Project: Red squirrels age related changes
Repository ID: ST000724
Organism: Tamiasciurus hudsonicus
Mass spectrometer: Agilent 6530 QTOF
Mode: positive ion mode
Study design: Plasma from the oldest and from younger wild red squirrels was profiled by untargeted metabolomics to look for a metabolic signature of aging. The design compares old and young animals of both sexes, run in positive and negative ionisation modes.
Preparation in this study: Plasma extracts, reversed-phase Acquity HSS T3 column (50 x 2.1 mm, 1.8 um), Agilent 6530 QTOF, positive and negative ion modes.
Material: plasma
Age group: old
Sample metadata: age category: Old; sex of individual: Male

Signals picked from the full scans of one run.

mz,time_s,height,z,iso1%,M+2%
409.221,1226,2.4e4,1,25,-
205.195,1232,2.3e4,1,16,-
421.220,1232,5.6e4,1,26,-
301.142,1248,6.0e4,1,20,-
289.155,1251,4.8e4,1,13,-
267.173,1252,4.0e4,1,14,-
446.349,1252,3.9e4,1,30,6
339.251,1253,2.9e4,1,23,5
335.126,1253,2.8e4,1,21,-
935.024,1255,6.0e4,-,-,-
301.142,1258,5.6e4,1,16,-
515.371,1264,4.8e4,1,35,7
501.319,1265,2.3e4,1,32,-
403.246,1266,5.0e4,1,23,5
970.699,1269,6.8e4,-,-,-
970.935,1270,5.4e4,-,-,-
356.280,1276,7.0e4,1,23,-
243.195,1277,3.0e4,1,14,-
265.177,1277,6.0e4,1,15,2
183.174,1277,3.5e4,1,14,2
339.251,1278,4.3e4,1,21,3
413.267,1281,3.5e4,1,26,8
400.342,1284,2.5e4,1,27,6
370.296,1288,4.6e4,1,27,5
289.177,1291,2.8e4,1,16,-
277.179,1295,6.7e4,1,16,-
426.358,1295,4.3e4,1,31,-
349.235,1295,2.1e4,1,20,-
319.225,1296,1.6e5,1,19,3
279.232,1296,1.5e5,1,20,3
295.226,1297,3.6e4,1,21,-
351.251,1297,4.4e4,1,22,5
317.209,1298,9.0e4,1,21,-
579.423,1298,3.4e4,1,36,8
468.309,1299,1.0e5,1,24,5
490.291,1299,4.7e4,1,28,6
84.960,1299,2.3e4,-,-,-
518.326,1303,2.8e5,1,27,6
540.308,1303,1.6e5,1,29,6
335.220,1303,7.8e4,1,19,-
429.298,1305,1.3e5,1,28,-
389.306,1305,5.9e4,1,27,-
371.295,1305,4.9e4,1,30,-
835.605,1305,2.9e4,1,54,17
125.986,1306,5.1e4,-,-,-
319.225,1307,2.8e5,1,19,-
309.205,1307,1.4e5,1,18,-
297.242,1307,7.3e4,1,20,-
427.283,1307,2.6e4,1,31,-
199.169,1307,2.3e4,1,13,-
357.279,1308,7.4e4,1,26,-
415.283,1309,4.8e4,1,28,10
380.256,1309,7.7e4,1,21,4
579.424,1309,3.1e4,1,33,-
343.224,1310,1.4e5,1,21,4
303.232,1310,5.9e4,1,25,-
581.438,1310,5.2e4,1,33,8
299.257,1310,3.6e4,1,20,-
280.158,1310,2.4e4,1,20,-
321.241,1310,4.9e5,1,19,3
281.247,1310,9.9e4,1,20,4
559.457,1310,4.7e4,1,35,-
361.235,1310,4.5e4,-,-,-
263.236,1310,2.7e4,-,-,-
339.159,1310,2.3e4,1,21,43
385.205,1311,3.6e4,1,19,-
363.221,1311,2.9e4,1,22,-
427.764,1311,2.1e4,1,16,-
540.307,1312,6.6e5,1,29,6
537.299,1312,5.5e4,2,62,-
518.325,1312,1.7e6,1,30,6
278.639,1312,6.1e4,2,30,-
428.374,1314,2.3e4,-,-,-
476.279,1314,9.2e4,1,27,-
401.198,1315,4.9e4,1,21,-
494.325,1316,1.2e5,1,26,6
516.307,1316,6.5e4,1,28,-
429.300,1316,3.2e4,1,27,-
371.295,1316,2.3e4,1,28,-
373.236,1316,1.1e5,1,23,4
333.243,1316,2.2e4,1,22,-
431.315,1317,3.1e4,1,28,-
457.293,1318,2.7e4,1,30,15
319.225,1318,5.0e5,1,18,-
297.243,1318,1.3e5,1,21,-
279.232,1318,1.2e5,1,19,-
520.341,1320,1.4e6,1,31,6
542.323,1320,3.6e5,1,29,-
279.648,1320,6.6e4,2,31,-
539.313,1320,2.9e4,2,56,-
544.340,1322,4.9e5,1,30,6
482.325,1322,2.2e5,1,26,5
566.322,1322,1.1e5,1,30,-
478.293,1322,7.6e4,1,26,5
504.306,1322,6.2e4,1,27,6
568.338,1323,5.5e4,1,33,7
291.647,1323,2.4e4,2,36,-
641.402,1323,3.7e4,1,39,13
502.294,1324,5.2e4,1,32,-
279.194,1325,1.7e5,1,17,-
257.212,1325,5.3e4,1,15,-
416.375,1325,6.6e4,1,30,-
429.320,1325,6.5e4,1,23,-
125.986,1325,5.2e4,-,-,-
84.960,1325,2.2e4,-,-,-
337.236,1326,9.4e4,1,19,4
321.241,1326,8.9e4,1,19,-
459.309,1326,2.3e4,-,-,-
297.243,1326,2.2e4,-,-,-
468.390,1326,2.2e4,1,30,-
281.247,1326,2.1e4,1,21,-
473.345,1326,7.2e4,1,26,-
542.323,1327,4.5e5,1,28,-
279.647,1327,6.8e4,2,30,-
517.371,1327,3.7e4,-,-,-
539.313,1327,4.9e4,2,62,-
798.977,1327,2.3e4,2,85,-
520.341,1328,2.8e6,1,31,6
544.341,1329,8.5e5,1,31,-
568.340,1330,8.8e4,1,31,-
997.628,1330,5.8e4,1,55,-
478.295,1330,1.8e5,1,24,5
566.323,1330,8.8e4,1,30,-
502.295,1331,1.0e5,1,28,-
526.295,1331,3.0e4,-,-,-
500.276,1331,2.2e4,1,26,-
496.341,1331,1.0e6,1,27,4
991.673,1331,1.3e5,1,55,15
518.323,1332,1.9e5,1,28,-
323.256,1332,5.3e4,1,19,-
283.263,1332,2.8e4,1,22,4
267.648,1332,2.5e4,2,26,-
508.340,1333,3.9e4,1,28,8
415.214,1334,2.4e4,1,22,-
546.356,1335,1.1e5,1,31,8
387.252,1335,2.2e5,1,23,4
125.986,1335,4.7e4,-,-,-
347.259,1335,4.1e4,1,25,-
875.476,1335,2.5e4,1,54,18
365.269,1336,6.3e4,1,24,-
321.241,1336,5.0e4,1,21,-
267.648,1337,6.1e4,2,29,-
570.354,1337,2.2e4,1,36,-
518.323,1337,4.8e5,1,26,-
515.312,1337,5.6e4,2,56,-
762.976,1337,3.1e4,2,81,-
524.300,1337,2.2e4,2,56,-
496.341,1338,3.2e6,1,29,5
991.671,1338,2.4e6,1,57,20
522.357,1340,2.4e5,1,29,-
454.294,1340,3.6e4,1,24,-
540.321,1341,2.2e4,2,61,-
546.357,1342,7.0e5,1,31,6
568.339,1342,2.1e5,1,30,-
292.656,1342,3.2e4,2,35,-
504.312,1342,2.8e4,1,38,-
570.356,1343,2.3e5,1,34,8
592.338,1343,9.7e4,1,33,-
125.987,1343,3.5e4,-,-,-
528.318,1344,4.7e4,1,32,8
371.295,1344,3.3e4,1,27,-
506.362,1344,2.6e4,1,33,10
343.192,1344,4.7e4,1,19,-
321.210,1345,2.7e4,-,-,-
544.339,1345,4.7e5,1,28,-
541.329,1345,5.2e4,2,62,-
802.000,1345,2.6e4,2,90,-
550.314,1345,2.6e4,2,56,-
522.357,1346,2.7e6,1,30,6
480.310,1347,1.3e5,1,24,5
280.655,1347,6.0e4,2,30,-
548.372,1348,3.5e4,-,-,-
125.986,1349,3.5e4,-,-,-
513.357,1349,2.8e4,1,34,-
143.959,1349,2.2e4,-,-,-
367.190,1350,3.5e4,1,20,40
572.371,1350,7.0e4,1,34,7
594.353,1350,4.5e4,1,36,-
510.356,1351,8.7e5,1,28,5
532.339,1351,4.8e5,1,27,5
377.267,1351,1.9e5,1,23,4
355.284,1351,4.5e4,1,23,-
274.655,1351,3.9e4,2,27,-
529.328,1351,2.5e4,2,51,-
482.362,1353,8.8e4,1,29,-
333.241,1353,3.3e4,1,19,-
293.663,1353,2.7e4,2,27,-
548.373,1354,5.8e5,1,31,6
504.345,1354,1.1e5,1,28,-
415.283,1354,4.4e4,1,25,-
699.446,1354,3.1e4,1,43,14
570.356,1354,8.8e5,1,31,-
335.153,1354,7.0e4,1,21,39
317.180,1354,5.7e4,1,20,-
558.355,1354,4.2e4,1,36,10
595.405,1354,4.2e4,1,44,14
518.324,1354,3.8e4,1,33,-
536.371,1354,2.7e4,1,35,-
491.336,1354,2.3e4,1,30,15
279.233,1355,5.1e5,1,19,3
261.222,1355,7.0e4,1,19,-
475.341,1355,3.9e4,1,28,14
546.355,1355,1.6e6,1,31,-
420.775,1356,4.9e4,2,49,-
337.271,1356,4.3e4,1,22,-
524.373,1356,1.6e6,1,30,6
543.343,1356,3.9e4,2,60,-
482.328,1357,4.1e4,1,28,-
335.255,1358,2.3e4,1,22,-
415.320,1358,2.2e4,1,30,-
508.377,1358,2.3e5,1,28,7
530.359,1358,1.5e5,1,32,8
125.986,1359,3.3e4,-,-,-
353.266,1359,2.4e4,-,-,-
269.227,1359,3.2e4,1,21,-
442.304,1359,3.1e4,-,-,-
419.316,1359,2.4e4,1,30,-
143.959,1359,2.4e4,-,-,-
964.660,1360,2.9e4,-,-,-
281.662,1360,4.8e4,2,32,-
552.331,1360,2.6e4,-,-,-
524.372,1361,2.7e6,1,31,6
482.325,1363,7.7e4,1,26,5
543.344,1363,5.3e4,2,60,-
805.024,1363,2.5e4,2,94,-
329.248,1364,2.1e4,1,27,-
305.247,1364,4.7e4,1,23,-
421.783,1364,2.2e4,2,54,-
546.354,1365,2.8e6,1,31,5
357.300,1365,2.8e4,1,29,-
441.300,1365,2.4e4,1,29,-
379.283,1365,3.2e5,1,22,3
572.370,1366,7.5e5,1,32,8
550.388,1366,6.1e5,1,31,8
281.248,1366,4.8e4,1,21,-
544.345,1366,2.2e4,1,33,-
508.349,1366,2.1e4,1,35,25
467.207,1366,4.7e4,1,22,8
411.252,1366,3.5e4,1,28,-
518.325,1366,2.7e4,-,-,-
477.355,1367,3.7e4,1,31,-
599.435,1367,3.7e4,-,-,-
622.387,1367,2.9e4,-,-,-
631.454,1367,2.8e4,1,39,-
600.423,1367,2.7e4,1,37,10
337.168,1367,7.8e4,1,21,38
319.195,1367,5.8e4,1,20,-
560.371,1368,4.2e5,1,29,6
457.338,1368,2.7e4,-,-,-
530.360,1369,3.1e4,1,30,-
508.376,1369,3.4e4,1,33,11
423.253,1369,2.5e4,1,28,-
466.330,1370,6.8e4,-,-,-
184.985,1370,2.6e4,-,-,-
538.388,1371,2.8e5,1,30,-
143.959,1371,3.2e4,-,-,-
532.376,1373,4.2e5,1,28,6
510.394,1373,2.4e5,1,29,5
546.356,1373,1.6e5,1,30,-
468.346,1373,1.2e5,-,-,-
469.333,1373,1.1e5,1,27,18
395.222,1373,7.0e4,1,23,38
490.329,1373,3.8e4,-,-,-
732.481,1373,3.4e4,1,38,-
336.222,1373,2.7e4,-,-,-
518.324,1373,2.3e4,-,-,-
307.264,1373,4.1e4,1,23,-
295.196,1373,3.0e4,1,21,-
523.362,1373,2.8e4,-,-,-
345.211,1373,2.2e4,1,21,-
351.229,1373,2.2e4,-,-,-
503.371,1373,2.1e4,1,37,-
379.220,1373,2.1e4,-,-,-
431.315,1374,8.6e4,1,27,9
331.263,1374,2.6e4,1,28,-
569.385,1374,5.7e4,1,33,12
585.382,1374,4.3e4,1,38,-
125.986,1375,4.0e4,-,-,-
143.959,1375,2.9e4,-,-,-
184.985,1375,2.2e4,-,-,-
567.371,1376,7.7e4,1,34,-
583.366,1377,7.1e4,1,33,-
546.358,1377,9.2e4,-,-,-
380.211,1377,8.6e4,1,24,40
321.211,1377,7.6e4,1,20,-
545.387,1377,3.2e4,-,-,-
327.227,1377,3.0e4,1,22,-
547.372,1377,3.0e4,1,25,-
615.457,1377,2.9e4,1,37,-
467.207,1378,1.2e5,1,21,8
603.464,1378,5.4e4,1,40,14
364.207,1378,4.8e4,-,-,-
310.311,1378,4.0e4,1,22,-
283.263,1378,3.7e4,-,-,-
332.293,1378,2.4e4,-,-,-
381.298,1378,6.6e4,1,29,-
574.386,1379,8.3e5,1,32,6
552.404,1379,4.4e5,1,31,6
647.562,1379,2.2e4,-,-,-
293.248,1381,6.5e5,1,20,2
315.230,1381,1.5e5,1,21,3
261.221,1381,4.5e4,1,20,-
166.101,1381,3.5e4,2,24,-
409.237,1383,2.3e4,1,26,42
365.201,1384,4.3e4,1,24,43
347.228,1384,3.7e4,1,22,-
143.959,1386,4.5e4,-,-,-
184.986,1386,3.8e4,-,-,-
84.960,1386,2.5e4,-,-,-
360.291,1387,1.3e5,1,24,-
365.247,1388,6.1e5,1,24,3
343.265,1388,2.3e5,1,24,4
413.268,1388,1.6e5,1,26,5
191.109,1388,3.1e4,2,27,-
391.287,1388,2.3e4,1,31,-
783.575,1389,2.4e4,1,56,18
371.316,1389,1.4e5,1,24,4
763.607,1389,9.2e4,1,48,12
393.298,1390,1.1e6,1,24,3
319.264,1390,1.1e6,1,22,3
341.246,1390,2.9e5,1,23,-
287.237,1390,8.3e4,1,22,2
338.237,1390,7.1e4,2,43,-
179.109,1390,5.8e4,2,24,-
336.290,1390,5.2e4,1,25,-
445.329,1391,3.8e4,1,30,7
326.237,1391,2.9e4,2,45,-
401.341,1391,2.1e4,1,35,-
295.264,1392,3.1e5,1,20,2
167.109,1392,6.3e4,2,21,-
314.237,1392,5.0e4,2,44,-
263.237,1392,4.9e4,1,20,-
317.246,1392,2.9e4,1,21,-
613.442,1394,2.4e4,1,40,-
382.226,1394,2.3e4,1,23,38
423.254,1394,8.1e4,1,25,42
467.206,1394,5.8e4,1,24,8
323.227,1394,3.9e4,1,22,-
364.253,1394,3.0e4,1,30,-
407.250,1394,3.0e4,-,-,-
822.562,1395,2.7e4,1,49,27
360.325,1398,2.3e5,1,24,-
338.342,1398,1.5e5,1,23,3
580.434,1399,7.4e4,1,35,9
602.417,1399,4.9e4,1,37,9
408.242,1399,2.1e4,1,27,42
673.501,1399,3.1e4,1,45,14
367.261,1401,2.3e5,1,24,3
345.279,1401,8.0e4,1,25,-
362.306,1401,3.8e4,1,26,-
343.261,1401,8.1e4,1,23,-
321.279,1402,1.4e5,1,23,3
180.117,1402,2.9e4,2,24,-
802.596,1403,8.9e4,1,47,14
175.622,1404,5.1e4,2,23,-
441.299,1405,3.4e4,1,31,-
297.279,1410,9.0e4,1,21,2
168.117,1410,3.6e4,2,24,-
188.630,1410,3.4e4,2,23,-
594.450,1410,3.0e4,1,37,-
316.253,1410,2.9e4,2,44,-
525.360,1411,3.5e4,1,34,12
184.986,1414,4.6e4,-,-,-
125.986,1415,7.6e4,-,-,-
485.362,1416,1.8e5,1,30,6
445.369,1416,6.5e4,1,28,6
84.960,1416,3.2e4,-,-,-
853.727,1416,2.4e4,1,59,25
675.545,1419,6.2e4,1,42,11
697.527,1420,3.3e4,1,44,11
168.983,1422,3.8e4,-,-,-
608.467,1422,6.6e4,1,36,8
630.448,1422,4.9e4,1,36,8
539.376,1423,6.3e4,1,34,12
143.959,1423,5.6e4,-,-,-
145.955,1423,2.3e4,-,-,-
701.562,1426,1.7e5,1,44,10
723.544,1426,1.1e5,1,42,11
370.258,1426,3.0e4,2,42,-
778.540,1427,8.8e4,1,48,-
800.525,1427,7.5e4,1,50,15
625.412,1428,3.3e4,1,36,13
721.586,1428,2.7e4,1,46,-
877.726,1430,2.7e4,-,-,-
689.560,1432,2.6e5,1,42,10
711.541,1432,1.6e5,1,42,9
776.521,1432,2.8e4,1,49,-
364.257,1432,2.5e4,2,42,-
481.369,1432,2.9e4,1,30,10
850.537,1432,2.1e4,1,53,21
469.366,1433,1.7e5,1,31,5
828.555,1433,4.7e4,1,51,17
429.374,1434,1.1e5,1,31,6
754.538,1434,8.5e4,1,45,12
569.386,1434,6.9e5,1,34,11
564.430,1434,1.1e5,1,34,-
547.404,1435,1.6e5,1,33,11
553.390,1435,1.3e6,1,36,11
576.464,1435,2.7e4,1,40,22
604.496,1435,2.6e4,1,42,16
